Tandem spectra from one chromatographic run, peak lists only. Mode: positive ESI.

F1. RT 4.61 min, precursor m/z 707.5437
strong (>30%): 363.288 365.268
medium (5-30%): 364.291 366.271
weak (<5%): 153.126 170.154 184.169 339.235 365.190 367.274

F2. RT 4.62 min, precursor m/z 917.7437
strong (>30%): 263.237 281.248 355.263
medium (5-30%): 245.227 264.241 283.264 323.295 324.299 356.267 373.274

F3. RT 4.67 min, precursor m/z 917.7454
strong (>30%): 263.237 355.264
medium (5-30%): 245.227 265.252 281.248 283.264 323.295 325.309 356.267 373.274

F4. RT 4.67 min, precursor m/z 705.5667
strong (>30%): 363.287 365.267
medium (5-30%): 364.291 366.271
weak (<5%): 179.101 365.157 367.276 367.302 392.320 437.285

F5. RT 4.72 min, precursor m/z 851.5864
strong (>30%): 437.289
medium (5-30%): 323.221 438.293 509.345
weak (<5%): 251.127 423.309 436.306 439.292 453.317 510.345

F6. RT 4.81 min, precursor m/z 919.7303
strong (>30%): 355.263
medium (5-30%): 356.267 373.274
weak (<5%): 245.154 265.253 283.263 337.254 357.270 374.277 541.426

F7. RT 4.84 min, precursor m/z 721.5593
strong (>30%): 365.267 379.282
medium (5-30%): 366.270 377.303 380.286
weak (<5%): 193.120 367.272 378.306 381.289 409.294

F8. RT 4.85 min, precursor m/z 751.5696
strong (>30%): 392.314 409.293
medium (5-30%): 393.314 410.297
weak (<5%): 363.287 365.266 394.319 395.251 411.303

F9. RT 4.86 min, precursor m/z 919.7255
strong (>30%): 283.263 355.263
medium (5-30%): 247.242 265.253 284.266 325.311 326.315 356.266 373.275 523.326

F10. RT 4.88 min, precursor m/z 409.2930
strong (>30%): 409.292
medium (5-30%): 183.102 209.077 221.178 250.182 407.344
weak (<5%): 179.068 179.102 407.206 407.309

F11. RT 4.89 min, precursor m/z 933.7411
strong (>30%): 355.263
medium (5-30%): 356.266 373.274
weak (<5%): 153.128 245.152 263.237 337.253 337.310 357.269 374.278

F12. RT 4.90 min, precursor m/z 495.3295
strong (>30%): 495.329
medium (5-30%): 155.071 269.137 270.138 307.190 363.254 364.256
weak (<5%): 335.223 367.247 493.356

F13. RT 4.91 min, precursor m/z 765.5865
strong (>30%): 409.258 409.292 410.297 423.308
medium (5-30%): 392.313 406.331 407.329 408.343 410.253 424.313

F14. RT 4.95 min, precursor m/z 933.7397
strong (>30%): 355.263
medium (5-30%): 263.237 337.310 356.267 373.274
weak (<5%): 245.155 245.227 337.252 357.270 374.278

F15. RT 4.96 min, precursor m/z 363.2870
strong (>30%): 284.295
medium (5-30%): 149.024 285.298 363.288
weak (<5%): 163.071 286.298

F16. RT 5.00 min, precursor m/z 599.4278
strong (>30%): 413.267 599.427
medium (5-30%): 356.264 414.269 431.278
weak (<5%): 355.260 357.274 415.271 432.280 597.416

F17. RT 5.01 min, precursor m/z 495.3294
strong (>30%): 269.138 363.252 495.331
medium (5-30%): 155.068 270.140 493.356
weak (<5%): 181.052 209.080 265.142 493.230

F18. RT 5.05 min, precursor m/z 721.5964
strong (>30%): 365.303
medium (5-30%): 366.307 379.283
weak (<5%): 363.289 364.289 367.307 380.285

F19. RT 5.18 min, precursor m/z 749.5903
strong (>30%): 379.283 393.298
medium (5-30%): 380.285 394.300 406.333 423.310
weak (<5%): 193.121 381.289 395.307 407.327

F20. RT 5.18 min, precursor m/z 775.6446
strong (>30%): 406.329 423.307 437.324
medium (5-30%): 153.127 407.333 424.311 438.328
weak (<5%): 355.263 408.337 451.298

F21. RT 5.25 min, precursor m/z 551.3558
strong (>30%): 251.126 437.287 551.356
medium (5-30%): 323.218 355.264 365.195 366.196 438.293
weak (<5%): 252.130 324.224

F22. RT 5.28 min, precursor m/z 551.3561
strong (>30%): 251.126 437.287 551.357
medium (5-30%): 252.127 323.220 365.195 366.199 438.292
weak (<5%): 324.223 439.295

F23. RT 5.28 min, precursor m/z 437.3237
strong (>30%): 437.323
medium (5-30%): 240.233 254.247 265.250 271.275 434.361 435.341
weak (<5%): 163.074 167.144 226.217

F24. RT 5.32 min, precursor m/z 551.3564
strong (>30%): 251.126 437.288 551.356
medium (5-30%): 323.220 365.193 366.198 438.291
weak (<5%): 252.130 324.222 439.295

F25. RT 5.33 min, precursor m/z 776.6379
strong (>30%): 406.329
medium (5-30%): 407.333 437.324 774.503 775.009
weak (<5%): 393.300 405.300 408.333 438.326 451.304

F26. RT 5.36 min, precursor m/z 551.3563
strong (>30%): 251.125 437.288 551.356
medium (5-30%): 252.129 323.219 365.194 366.199 438.291
weak (<5%): 324.222 439.296

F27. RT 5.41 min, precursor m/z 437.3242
strong (>30%): 240.232 437.324
medium (5-30%): 183.100 434.359
weak (<5%): 241.234 249.178 254.251 271.274 356.265 435.359

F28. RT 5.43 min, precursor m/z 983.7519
strong (>30%): 613.444 614.448
medium (5-30%): 427.282 615.451
weak (<5%): 428.285 611.430 616.453

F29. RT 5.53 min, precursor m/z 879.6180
strong (>30%): 493.350
medium (5-30%): 451.304 452.308 494.353 495.359
weak (<5%): 323.220 351.251 479.334 491.369 877.553

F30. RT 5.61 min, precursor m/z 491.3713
strong (>30%): 491.370
medium (5-30%): 307.187 323.222 351.250 379.283 489.348
weak (<5%): 177.164 306.202 308.192 488.357

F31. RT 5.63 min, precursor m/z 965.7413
strong (>30%): 581.418 582.421
medium (5-30%): 583.429
weak (<5%): 395.256 407.313 584.433

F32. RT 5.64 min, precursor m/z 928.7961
strong (>30%): 369.279
medium (5-30%): 181.159 337.252 338.342 370.282 387.291
weak (<5%): 319.243 355.262 371.284 388.294

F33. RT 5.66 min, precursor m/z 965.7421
strong (>30%): 581.417 582.420 583.432
medium (5-30%): 397.271 407.314 408.317 537.377 584.436
weak (<5%): 357.280 585.440

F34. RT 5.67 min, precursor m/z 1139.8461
strong (>30%): 357.278 581.416 583.433
medium (5-30%): 358.282 369.279 370.282 397.270 582.423 584.436
weak (<5%): 387.293

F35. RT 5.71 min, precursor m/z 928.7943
strong (>30%): 369.279
medium (5-30%): 337.253 338.342 370.283 387.290
weak (<5%): 181.158 319.243 339.346 371.285 388.294

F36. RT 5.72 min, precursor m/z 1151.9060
strong (>30%): 369.279
medium (5-30%): 337.253 370.282 387.290 388.293
weak (<5%): 319.242 338.256 371.285 555.441 556.443

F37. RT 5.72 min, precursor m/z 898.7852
strong (>30%): 338.342
medium (5-30%): 303.304 321.315 339.346 357.279 358.283 369.280
weak (<5%): 322.317 340.350 355.261

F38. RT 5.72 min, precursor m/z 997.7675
strong (>30%): 613.444 614.447
medium (5-30%): 427.282 615.450
weak (<5%): 428.285 445.292 616.454

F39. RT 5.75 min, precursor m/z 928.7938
strong (>30%): 369.279
medium (5-30%): 181.159 337.254 338.342 370.282 387.289
weak (<5%): 199.169 339.345 357.277 371.286

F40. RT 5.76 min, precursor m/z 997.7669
strong (>30%): 613.443 614.446
medium (5-30%): 213.185 427.281 441.300 537.376 565.375 615.450
weak (<5%): 435.344 566.384

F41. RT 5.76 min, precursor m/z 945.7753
strong (>30%): 163.147 181.159 199.169 357.279 369.279
medium (5-30%): 169.158 358.284 370.285 397.312 493.351

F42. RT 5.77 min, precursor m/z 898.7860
strong (>30%): 338.342
medium (5-30%): 303.305 321.315 339.345 357.279 358.282
weak (<5%): 149.133 304.309 322.318 340.349

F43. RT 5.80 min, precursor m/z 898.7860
strong (>30%): 338.342
medium (5-30%): 303.305 321.315 339.345 357.279 358.282
weak (<5%): 149.132 304.308 322.319 340.349

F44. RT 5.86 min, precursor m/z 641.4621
strong (>30%): 641.464
medium (5-30%): 455.313 456.318
weak (<5%): 213.186 357.278 358.280 453.297 457.318 473.323 639.452

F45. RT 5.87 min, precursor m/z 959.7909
strong (>30%): 195.175 213.185 357.279
medium (5-30%): 169.159 177.164 187.169 196.178 358.283 397.310 398.314

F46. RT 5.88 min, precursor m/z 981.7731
strong (>30%): 421.329 583.433 584.437
medium (5-30%): 397.272 422.332 585.440
weak (<5%): 169.158 398.272 537.376 538.379

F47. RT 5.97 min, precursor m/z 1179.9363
strong (>30%): 397.311
medium (5-30%): 337.253 355.264 398.314 415.322 416.324
weak (<5%): 338.256 356.268 399.318 583.472

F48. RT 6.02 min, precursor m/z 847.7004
strong (>30%): 449.361
medium (5-30%): 421.329 450.364
weak (<5%): 422.332 451.365 465.355 466.360

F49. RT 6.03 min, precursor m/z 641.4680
strong (>30%): 455.313 641.464
medium (5-30%): 456.317
weak (<5%): 399.318 457.321 473.324 474.327

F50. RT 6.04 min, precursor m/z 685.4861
strong (>30%): 685.486
weak (<5%): 181.082 195.099 213.186 223.068 307.267 355.072 499.332 683.470 683.507

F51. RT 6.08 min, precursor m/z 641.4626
strong (>30%): 641.461
medium (5-30%): 455.313
weak (<5%): 456.317 457.320 473.323

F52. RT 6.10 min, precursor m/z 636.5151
strong (>30%): 355.264 397.311
medium (5-30%): 213.185 245.154 319.243 337.253 356.267 398.314 415.320 455.312

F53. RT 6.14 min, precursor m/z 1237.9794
strong (>30%): 397.311
medium (5-30%): 337.253 355.264 398.314 415.321 416.325 583.473
weak (<5%): 245.154 338.256 399.317

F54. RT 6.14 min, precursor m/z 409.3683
strong (>30%): 407.314
medium (5-30%): 169.158 244.227
weak (<5%): 151.151 201.148 209.189 223.095 226.217 237.112 335.176

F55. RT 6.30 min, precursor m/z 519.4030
strong (>30%): 519.402
medium (5-30%): 477.356
weak (<5%): 195.103 213.183 237.223 323.262 333.240 407.314 478.358 517.372

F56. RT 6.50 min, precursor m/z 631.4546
strong (>30%): 631.455
medium (5-30%): 213.185 426.374 427.376
weak (<5%): 170.157 175.151 215.177 321.258 339.264 444.381

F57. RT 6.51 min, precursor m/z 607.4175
strong (>30%): 307.189 607.419
medium (5-30%): 213.185 251.125 308.194 323.219 421.256 422.261 437.288 605.426

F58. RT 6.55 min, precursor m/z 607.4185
strong (>30%): 307.188 607.419
medium (5-30%): 251.126 308.192 323.220 421.256 422.260 437.288 438.291
weak (<5%): 269.137

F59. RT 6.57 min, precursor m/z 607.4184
strong (>30%): 307.188 607.419
medium (5-30%): 251.126 308.192 323.219 421.256 422.260 437.287 438.292
weak (<5%): 324.224

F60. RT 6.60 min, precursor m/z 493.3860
strong (>30%): 310.311 328.321 490.423 491.427
medium (5-30%): 153.127 304.262 308.294 311.313 329.324 493.387

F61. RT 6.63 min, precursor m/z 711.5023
strong (>30%): 525.340 711.503
medium (5-30%): 526.342 708.493
weak (<5%): 213.185 297.166 527.351 529.327 709.484 709.553

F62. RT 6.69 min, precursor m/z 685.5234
strong (>30%): 683.472 685.522
medium (5-30%): 285.010 355.067 497.349
weak (<5%): 237.114 271.118 299.063 359.029 371.292

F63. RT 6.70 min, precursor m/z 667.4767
strong (>30%): 355.073 481.313 667.479
medium (5-30%): 281.053 285.009 299.062 482.315 483.325 664.461 665.435

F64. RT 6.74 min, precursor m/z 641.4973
strong (>30%): 639.448 641.496
medium (5-30%): 453.320
weak (<5%): 149.131 209.079 213.187 429.304 638.431 639.310

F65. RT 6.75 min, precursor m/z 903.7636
strong (>30%): 463.377 464.381 491.408
medium (5-30%): 435.345 436.350 465.384 492.410 493.413
weak (<5%): 209.152 305.249

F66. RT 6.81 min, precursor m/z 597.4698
strong (>30%): 597.470
medium (5-30%): 595.453
weak (<5%): 153.128 154.130 299.064 307.267 409.291 411.299

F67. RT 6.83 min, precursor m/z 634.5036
strong (>30%): 371.294
medium (5-30%): 161.132 209.153 213.187 215.178 339.265 349.236 372.300 465.322 505.348

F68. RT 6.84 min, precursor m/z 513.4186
strong (>30%): 324.326 325.330 342.338 343.341 510.421
medium (5-30%): 153.127 163.147 181.158 187.169 511.424

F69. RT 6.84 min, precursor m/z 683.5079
strong (>30%): 495.332 497.343 681.492 683.505
medium (5-30%): 215.179 496.334 498.346 680.484
weak (<5%): 209.078 509.351

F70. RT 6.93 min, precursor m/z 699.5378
strong (>30%): 699.539
medium (5-30%): 510.347 511.357 696.512 697.522
weak (<5%): 181.077 213.186 509.346 512.360 513.363

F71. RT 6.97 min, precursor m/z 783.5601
strong (>30%): 597.398 783.558
medium (5-30%): 598.403
weak (<5%): 357.153 599.414 780.022 780.510 780.573 781.538 781.583

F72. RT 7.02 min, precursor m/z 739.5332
strong (>30%): 553.370 739.533
medium (5-30%): 554.375
weak (<5%): 213.186 555.379 556.383 736.508 737.502

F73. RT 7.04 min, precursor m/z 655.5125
strong (>30%): 653.497
medium (5-30%): 169.159 467.331 652.487 653.390 655.510
weak (<5%): 468.321

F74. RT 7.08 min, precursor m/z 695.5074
strong (>30%): 509.346 695.508
medium (5-30%): 510.349 511.360 512.366
weak (<5%): 157.125 213.183 321.255 693.480

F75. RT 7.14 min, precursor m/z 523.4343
strong (>30%): 523.433
medium (5-30%): 336.326 337.330
weak (<5%): 226.216 282.276 338.339 521.305 521.382

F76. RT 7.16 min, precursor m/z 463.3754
strong (>30%): 463.377
medium (5-30%): 282.278 461.420
weak (<5%): 365.202 421.330 461.264 461.320

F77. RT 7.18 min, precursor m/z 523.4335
strong (>30%): 523.433
medium (5-30%): 336.326
weak (<5%): 212.202 226.218 240.235 282.273 334.306 337.330 338.342 521.378

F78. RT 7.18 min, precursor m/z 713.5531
strong (>30%): 713.553
medium (5-30%): 710.526 711.537
weak (<5%): 523.359 524.367 525.373 526.377

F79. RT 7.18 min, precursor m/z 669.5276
strong (>30%): 667.512 669.526
weak (<5%): 157.122 169.158 321.270 481.356 666.445 666.487 667.334 667.783

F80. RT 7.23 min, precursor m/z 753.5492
strong (>30%): 567.385 753.549
medium (5-30%): 568.389
weak (<5%): 213.186 569.397 570.398 583.434 751.529 751.587

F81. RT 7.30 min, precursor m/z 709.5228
strong (>30%): 523.361 709.522
medium (5-30%): 524.366 707.494
weak (<5%): 213.185 227.203 357.280 525.364 706.530 707.583

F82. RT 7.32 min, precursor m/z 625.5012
strong (>30%): 625.501
medium (5-30%): 622.028 623.033
weak (<5%): 181.160 393.969 475.996 477.987 540.005 558.017 623.485

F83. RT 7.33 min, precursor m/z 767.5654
strong (>30%): 767.564
medium (5-30%): 382.313 581.402 582.403
weak (<5%): 213.186 583.417 764.527 765.545

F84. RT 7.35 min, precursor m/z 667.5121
strong (>30%): 667.512
medium (5-30%): 479.333 665.495
weak (<5%): 477.329 478.321 480.342 481.354 482.351 664.479

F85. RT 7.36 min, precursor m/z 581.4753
strong (>30%): 581.476
weak (<5%): 578.450 579.371 579.456

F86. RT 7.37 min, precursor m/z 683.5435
strong (>30%): 683.545
medium (5-30%): 681.528
weak (<5%): 495.363 680.455 681.442

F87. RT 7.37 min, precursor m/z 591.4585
strong (>30%): 591.461
medium (5-30%): 379.279 393.298 405.297 421.330 589.429
weak (<5%): 323.221 406.307 407.318 422.335

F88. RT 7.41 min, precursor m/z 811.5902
strong (>30%): 625.433 811.589
medium (5-30%): 424.358 626.442 809.603
weak (<5%): 425.361 627.436

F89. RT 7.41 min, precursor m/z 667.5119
strong (>30%): 667.511
medium (5-30%): 664.478
weak (<5%): 477.330 481.350 665.464 665.549

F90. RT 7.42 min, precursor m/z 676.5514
strong (>30%): 413.340 414.345
medium (5-30%): 149.130 161.133 175.148 189.164 201.161 215.178 331.261 339.269

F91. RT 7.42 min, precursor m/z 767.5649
strong (>30%): 581.403 767.563
medium (5-30%): 582.407
weak (<5%): 397.272 583.410 765.525

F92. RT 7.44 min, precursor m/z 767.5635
strong (>30%): 581.403 767.565
medium (5-30%): 582.408
weak (<5%): 583.420 584.420

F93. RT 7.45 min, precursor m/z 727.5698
strong (>30%): 355.263 725.554 727.570
medium (5-30%): 245.157 356.266 538.383 724.541
weak (<5%): 215.185 537.369 541.434

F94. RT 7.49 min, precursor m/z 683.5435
strong (>30%): 683.544
weak (<5%): 495.356 680.499 681.525

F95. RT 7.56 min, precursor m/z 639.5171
strong (>30%): 639.518
weak (<5%): 170.157 637.503

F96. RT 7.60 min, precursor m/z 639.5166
strong (>30%): 639.519
medium (5-30%): 637.505
weak (<5%): 153.124

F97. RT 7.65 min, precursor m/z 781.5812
strong (>30%): 595.420 781.580
medium (5-30%): 596.426
weak (<5%): 213.182 227.200 355.255 597.421

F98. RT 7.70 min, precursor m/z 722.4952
strong (>30%): 495.268 551.328 552.335 607.393 608.393 663.455 664.462
medium (5-30%): 439.201 496.269 685.436

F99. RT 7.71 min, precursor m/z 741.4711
strong (>30%): 495.269 551.331 552.333 607.393 608.395 663.454 738.559 739.567
medium (5-30%): 496.272 664.456

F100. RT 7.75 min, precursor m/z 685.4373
strong (>30%): 685.437

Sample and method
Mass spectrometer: maXis
Method: LC-MS/MS, maXis Q-ToF, positive mode
Run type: standard
Material: synthetic acyl ester mixture with fatty acid C11:0
Project: Synthetic mixtures of acyl esters
